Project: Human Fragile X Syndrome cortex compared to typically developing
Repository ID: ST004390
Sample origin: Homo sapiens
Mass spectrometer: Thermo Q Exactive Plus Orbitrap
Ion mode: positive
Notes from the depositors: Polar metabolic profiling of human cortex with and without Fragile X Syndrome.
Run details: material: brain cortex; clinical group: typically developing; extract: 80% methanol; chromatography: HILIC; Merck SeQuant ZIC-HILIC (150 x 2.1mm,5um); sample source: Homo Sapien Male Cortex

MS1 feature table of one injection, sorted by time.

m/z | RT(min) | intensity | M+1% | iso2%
172.112 | 10.93 | 4.4e4 | - | -
245.077 | 10.96 | 1.2e5 | - | -
375.223 | 10.96 | 8.6e4 | - | -
157.134 | 10.96 | 7.1e4 | - | -
428.275 | 10.96 | 6.7e4 | - | -
766.621 | 10.96 | 6.4e4 | - | -
164.128 | 10.96 | 6.2e4 | - | -
128.954 | 10.96 | 6.0e4 | - | -
339.264 | 10.96 | 6.0e4 | - | -
80.050 | 10.98 | 2.2e5 | - | -
298.187 | 10.98 | 1.9e5 | - | -
159.149 | 10.98 | 7.4e4 | - | -
116.062 | 10.98 | 4.3e4 | - | -
110.060 | 11.00 | 4.5e4 | - | -
249.072 | 11.03 | 5.3e5 | - | -
271.053 | 11.03 | 1.6e5 | - | -
219.170 | 11.03 | 1.1e5 | - | -
101.060 | 11.03 | 9.4e4 | - | -
284.961 | 11.03 | 7.9e4 | - | -
83.015 | 11.03 | 6.1e4 | - | -
212.105 | 11.03 | 5.4e4 | - | -
188.130 | 11.03 | 4.9e4 | - | -
444.031 | 11.05 | 6.5e5 | 12 | -
102.128 | 11.05 | 1.2e5 | - | -
193.134 | 11.05 | 6.6e4 | - | -
109.102 | 11.05 | 5.5e4 | - | -
86.006 | 11.05 | 3.9e4 | - | -
101.116 | 11.05 | 3.8e4 | - | -
179.126 | 11.08 | 7.1e4 | - | -
987.644 | 11.10 | 1.3e5 | - | -
417.377 | 11.10 | 1.0e5 | - | -
150.058 | 11.10 | 9.6e4 | - | -
932.444 | 11.10 | 7.4e4 | - | -
120.066 | 11.10 | 7.3e4 | - | -
72.045 | 11.10 | 4.9e4 | - | -
133.105 | 11.10 | 4.9e4 | - | -
141.091 | 11.10 | 4.8e4 | - | -
284.197 | 11.13 | 1.7e5 | - | -
466.014 | 11.13 | 1.3e5 | - | -
341.003 | 11.13 | 8.1e4 | - | -
840.649 | 11.15 | 1.7e5 | - | -
152.057 | 11.15 | 9.4e4 | - | -
933.608 | 11.18 | 5.0e5 | - | -
884.682 | 11.18 | 4.3e5 | - | -
884.577 | 11.18 | 3.2e5 | - | -
295.059 | 11.18 | 1.7e5 | - | -
989.114 | 11.18 | 1.3e5 | - | -
989.877 | 11.18 | 1.3e5 | - | -
988.584 | 11.20 | 7.3e5 | - | -
933.831 | 11.20 | 7.0e5 | - | -
988.820 | 11.20 | 5.9e5 | - | -
934.109 | 11.20 | 2.8e5 | - | -
215.016 | 11.20 | 1.7e5 | - | -
987.702 | 11.20 | 1.6e5 | - | -
932.718 | 11.20 | 1.5e5 | - | -
176.961 | 11.20 | 1.1e5 | - | -
934.996 | 11.20 | 9.9e4 | - | -
324.217 | 11.20 | 8.4e4 | - | -
164.921 | 11.20 | 7.9e4 | - | -
985.876 | 11.20 | 7.6e4 | - | -
932.275 | 11.20 | 6.8e4 | - | -
136.084 | 11.20 | 5.2e4 | - | -
110.060 | 11.20 | 4.9e4 | - | -
256.263 | 11.20 | 4.8e4 | - | -
884.894 | 11.22 | 2.4e5 | - | -
989.056 | 11.22 | 2.2e5 | 53 | -
884.471 | 11.22 | 1.7e5 | - | -
142.939 | 11.22 | 1.6e5 | - | -
987.761 | 11.22 | 1.3e5 | - | -
932.497 | 11.22 | 1.2e5 | 117 | -
929.608 | 11.22 | 8.8e4 | - | -
989.174 | 11.22 | 7.6e4 | - | -
262.888 | 11.22 | 6.1e4 | - | -
933.664 | 11.25 | 7.6e5 | - | -
988.643 | 11.25 | 6.5e5 | - | -
988.702 | 11.25 | 6.1e5 | - | -
884.788 | 11.25 | 4.3e5 | - | -
884.630 | 11.25 | 4.0e5 | - | -
933.552 | 11.25 | 3.6e5 | - | -
627.200 | 11.25 | 1.7e5 | - | -
932.773 | 11.25 | 1.6e5 | - | -
202.997 | 11.25 | 1.5e5 | - | -
933.442 | 11.25 | 1.5e5 | - | -
933.383 | 11.25 | 1.2e5 | 80 | -
987.464 | 11.25 | 1.2e5 | - | -
935.163 | 11.25 | 1.0e5 | - | -
987.407 | 11.25 | 7.1e4 | - | -
161.096 | 11.25 | 5.4e4 | - | -
933.942 | 11.27 | 7.3e5 | 13 | -
988.525 | 11.27 | 6.5e5 | - | -
988.761 | 11.27 | 6.4e5 | - | -
988.879 | 11.27 | 5.0e5 | - | -
933.498 | 11.27 | 3.7e5 | 117 | -
988.349 | 11.27 | 3.5e5 | 30 | -
988.938 | 11.27 | 3.2e5 | - | -
884.946 | 11.27 | 3.1e5 | - | -
884.998 | 11.27 | 1.9e5 | - | -
840.449 | 11.27 | 1.7e5 | - | -
840.349 | 11.27 | 1.3e5 | - | -
989.234 | 11.27 | 1.2e5 | - | -
